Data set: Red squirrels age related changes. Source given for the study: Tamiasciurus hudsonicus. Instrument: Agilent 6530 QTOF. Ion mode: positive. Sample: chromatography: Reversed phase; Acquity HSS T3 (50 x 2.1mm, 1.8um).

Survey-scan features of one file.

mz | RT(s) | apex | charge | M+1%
105.034 | 296 | 1.5e4 | 1 | 7
239.149 | 296 | 3.2e3 | - | -
261.131 | 297 | 1.0e4 | 1 | 15
275.497 | 298 | 1.9e4 | 3 | 46
412.741 | 298 | 7.6e3 | 2 | 50
130.158 | 298 | 3.3e3 | - | -
167.034 | 298 | 2.3e4 | 1 | 10
114.503 | 298 | 6.4e3 | - | -
284.140 | 299 | 1.5e4 | 2 | 35
286.854 | 300 | 3.2e3 | 3 | 59
339.202 | 301 | 1.1e4 | 3 | 55
339.535 | 301 | 5.9e3 | 3 | 35
292.148 | 302 | 1.4e4 | 2 | 35
183.100 | 302 | 3.8e3 | - | -
228.063 | 303 | 9.6e3 | - | -
378.213 | 303 | 3.6e3 | 3 | 68
229.064 | 303 | 3.2e3 | - | -
402.727 | 303 | 6.5e3 | 2 | 51
172.977 | 305 | 7.0e3 | - | -
293.103 | 305 | 3.2e3 | - | -
295.130 | 311 | 9.3e3 | 1 | 18
110.009 | 312 | 3.4e3 | - | -
259.088 | 315 | 6.7e3 | 1 | 16
84.960 | 316 | 1.0e4 | - | -
192.106 | 316 | 3.8e3 | - | -
351.855 | 318 | 4.1e3 | 3 | 41
130.051 | 319 | 3.1e3 | - | -
288.204 | 320 | 2.0e4 | 1 | 19
488.320 | 320 | 1.6e4 | 1 | 26
201.125 | 320 | 1.4e4 | - | -
173.129 | 320 | 9.1e3 | - | -
551.213 | 320 | 8.3e3 | 1 | 28
152.038 | 320 | 4.2e3 | - | -
126.978 | 320 | 3.1e3 | - | -
182.994 | 324 | 4.0e3 | - | -
402.464 | 327 | 3.2e3 | 2 | 42
274.083 | 328 | 5.1e3 | - | -
273.076 | 328 | 3.5e3 | - | -
402.468 | 328 | 3.5e3 | 2 | 39
206.058 | 328 | 1.4e4 | - | -
93.055 | 328 | 9.0e3 | 1 | 7
138.063 | 329 | 1.6e4 | - | -
120.054 | 329 | 1.6e4 | - | -
182.997 | 331 | 3.2e3 | - | -
351.862 | 332 | 8.3e3 | 3 | 53
268.004 | 333 | 6.4e3 | 1 | 15
552.599 | 333 | 4.3e3 | 3 | 90
291.154 | 334 | 1.5e4 | 1 | 21
232.994 | 334 | 4.6e3 | - | -
118.087 | 334 | 3.5e3 | - | -
182.993 | 335 | 4.0e3 | 1 | 13
265.161 | 336 | 8.9e3 | 1 | 17
443.249 | 338 | 7.2e3 | 3 | 65
332.692 | 338 | 4.3e3 | - | -
332.944 | 338 | 3.1e3 | - | -
313.175 | 339 | 5.2e3 | 2 | 46
289.482 | 339 | 3.5e3 | 3 | 37
318.196 | 341 | 3.5e3 | 1 | 21
379.715 | 343 | 4.0e3 | 2 | 41
315.865 | 345 | 2.0e4 | 3 | 49
473.293 | 345 | 4.4e3 | 2 | 55
351.686 | 349 | 7.7e3 | 2 | 40
336.708 | 350 | 1.9e4 | 2 | 41
483.939 | 350 | 4.2e3 | 3 | 71
363.208 | 350 | 4.1e3 | 2 | 37
235.182 | 353 | 5.3e3 | 1 | 18
387.202 | 353 | 6.7e3 | 2 | 44
158.005 | 356 | 4.3e3 | - | -
610.614 | 357 | 4.4e3 | 3 | 79
560.744 | 357 | 1.8e4 | 2 | 54
457.573 | 357 | 4.5e3 | 3 | 71
644.336 | 359 | 4.2e3 | 2 | 73
126.979 | 359 | 3.4e3 | - | -
217.071 | 360 | 4.0e3 | - | -
601.332 | 360 | 3.3e3 | 1 | 37
319.138 | 360 | 5.0e3 | 1 | 24
376.204 | 366 | 3.8e3 | - | -
375.703 | 366 | 2.4e4 | - | -
305.158 | 367 | 1.2e4 | 1 | 15
283.177 | 367 | 4.3e3 | 1 | 16
336.162 | 369 | 7.1e3 | 2 | 38
245.186 | 373 | 6.1e3 | 1 | 19
532.233 | 373 | 3.5e3 | 2 | 61
472.277 | 375 | 5.1e3 | 1 | 29
135.045 | 375 | 8.1e3 | - | -
157.027 | 375 | 4.2e3 | - | -
292.646 | 376 | 4.7e3 | - | -
444.251 | 376 | 6.3e3 | 2 | 52
559.309 | 376 | 4.8e3 | 1 | 29
415.230 | 377 | 3.6e3 | - | -
391.712 | 377 | 4.3e3 | 1 | 13
263.139 | 378 | 8.8e3 | 1 | 18
196.062 | 383 | 3.2e3 | - | -
319.182 | 385 | 4.7e3 | 3 | 55
203.139 | 386 | 6.2e3 | 1 | 12
532.286 | 389 | 8.9e3 | 1 | 30
246.651 | 389 | 7.3e3 | 2 | 36
274.630 | 389 | 5.5e3 | 2 | 32
160.134 | 389 | 2.3e4 | 1 | 10
114.128 | 389 | 6.0e3 | 1 | 13
380.171 | 389 | 4.4e3 | 1 | 25
385.127 | 390 | 6.4e3 | 1 | 30
171.100 | 391 | 8.8e3 | - | -
232.148 | 392 | 6.3e3 | 3 | 46
146.062 | 392 | 5.3e3 | - | -
597.337 | 392 | 4.0e3 | 1 | 29
186.054 | 392 | 4.5e3 | - | -
508.290 | 392 | 3.9e3 | 1 | 28
126.980 | 394 | 3.1e3 | - | -
388.220 | 395 | 3.9e3 | 2 | 27
474.763 | 395 | 3.3e3 | 2 | 59
292.017 | 397 | 3.2e3 | 1 | 17
167.014 | 398 | 3.1e3 | - | -
529.095 | 399 | 1.5e4 | 1 | 27
619.288 | 400 | 2.1e4 | 3 | 91
236.115 | 400 | 3.2e3 | 3 | 37
668.374 | 400 | 1.8e4 | 1 | 37
690.355 | 400 | 1.7e4 | 1 | 38
353.665 | 400 | 5.1e3 | 2 | 38
345.680 | 400 | 3.5e3 | 2 | 37
380.207 | 401 | 4.6e3 | - | -
236.112 | 401 | 3.7e3 | 3 | 33
757.399 | 401 | 7.7e3 | 1 | 47
340.199 | 403 | 5.6e3 | 3 | 60
211.131 | 403 | 7.0e3 | - | -
742.351 | 403 | 5.7e3 | 1 | 52
153.127 | 403 | 5.6e3 | 1 | 12
329.139 | 404 | 6.6e3 | 1 | 21
409.241 | 404 | 3.6e3 | 3 | 57
369.132 | 404 | 1.1e4 | 1 | 22
364.176 | 404 | 8.2e3 | 1 | 22
171.099 | 404 | 3.2e3 | - | -
311.129 | 405 | 3.2e3 | 1 | 26
283.133 | 405 | 3.1e3 | - | -
86.097 | 406 | 3.6e3 | - | -
139.112 | 407 | 1.1e4 | 1 | 10
243.135 | 409 | 3.2e3 | - | -
126.978 | 411 | 3.5e3 | - | -
796.369 | 413 | 4.6e3 | 2 | 92
183.064 | 414 | 6.1e3 | - | -
396.893 | 417 | 1.0e4 | 3 | 73
255.129 | 418 | 6.5e3 | - | -
362.212 | 419 | 8.7e3 | 2 | 38
500.595 | 420 | 6.2e3 | 3 | 88
375.697 | 420 | 3.7e3 | 2 | 44
375.949 | 420 | 3.2e3 | - | -
298.169 | 422 | 3.8e3 | - | -
448.232 | 422 | 3.4e3 | 3 | 59
363.165 | 423 | 7.3e3 | 1 | 18
385.246 | 426 | 1.2e4 | 1 | 23
528.794 | 427 | 1.2e4 | 2 | 58
215.136 | 427 | 4.3e3 | - | -
215.133 | 428 | 4.0e3 | - | -
344.229 | 429 | 6.4e3 | 1 | 18
349.184 | 429 | 2.2e4 | 1 | 15
260.186 | 429 | 1.6e4 | 1 | 17
327.202 | 429 | 7.3e3 | 1 | 17
297.139 | 431 | 4.3e3 | 1 | 25
698.850 | 432 | 4.0e3 | 2 | 75
500.595 | 437 | 1.4e4 | 3 | 85
375.699 | 437 | 1.1e4 | 2 | 53
375.948 | 437 | 9.6e3 | - | -
629.630 | 442 | 7.4e3 | 3 | 101
397.537 | 442 | 4.0e3 | 3 | 91
584.809 | 443 | 2.2e4 | 2 | 69
215.125 | 446 | 6.6e3 | 1 | 13
215.127 | 446 | 6.1e3 | 1 | 14
355.860 | 447 | 8.2e3 | 3 | 82
751.375 | 448 | 5.1e3 | 2 | 76
587.261 | 452 | 1.6e4 | 2 | 60
283.008 | 452 | 6.1e3 | 1 | 15
598.252 | 452 | 5.3e3 | 2 | 59
562.771 | 452 | 3.6e3 | 2 | 56
375.518 | 453 | 1.2e4 | 3 | 72
311.128 | 453 | 6.2e3 | 1 | 26
376.184 | 453 | 3.7e3 | - | -
283.133 | 453 | 1.9e4 | - | -
228.064 | 453 | 1.5e4 | 1 | 16
329.139 | 453 | 1.3e4 | 1 | 21
182.565 | 453 | 3.1e3 | - | -
206.082 | 454 | 2.3e4 | 1 | 15
446.262 | 454 | 6.1e3 | - | -
215.126 | 455 | 3.1e3 | 1 | 17
447.251 | 456 | 7.7e3 | - | -
408.578 | 456 | 3.2e3 | 3 | 68
447.584 | 459 | 5.6e3 | - | -
538.785 | 460 | 1.4e4 | 2 | 65
353.524 | 460 | 7.9e3 | 3 | 66
329.670 | 460 | 4.3e3 | 2 | 46
453.926 | 462 | 4.2e3 | 3 | 87
409.532 | 462 | 4.0e3 | 3 | 79
147.058 | 469 | 1.7e4 | 1 | 12
146.062 | 469 | 4.5e3 | - | -
211.144 | 469 | 1.3e4 | 1 | 16
244.138 | 473 | 1.4e4 | 2 | 36
334.691 | 473 | 9.6e3 | 2 | 40
501.580 | 473 | 5.1e3 | 3 | 74
419.955 | 476 | 1.0e4 | - | -
385.710 | 476 | 3.3e3 | - | -
513.611 | 476 | 1.2e4 | 3 | 85
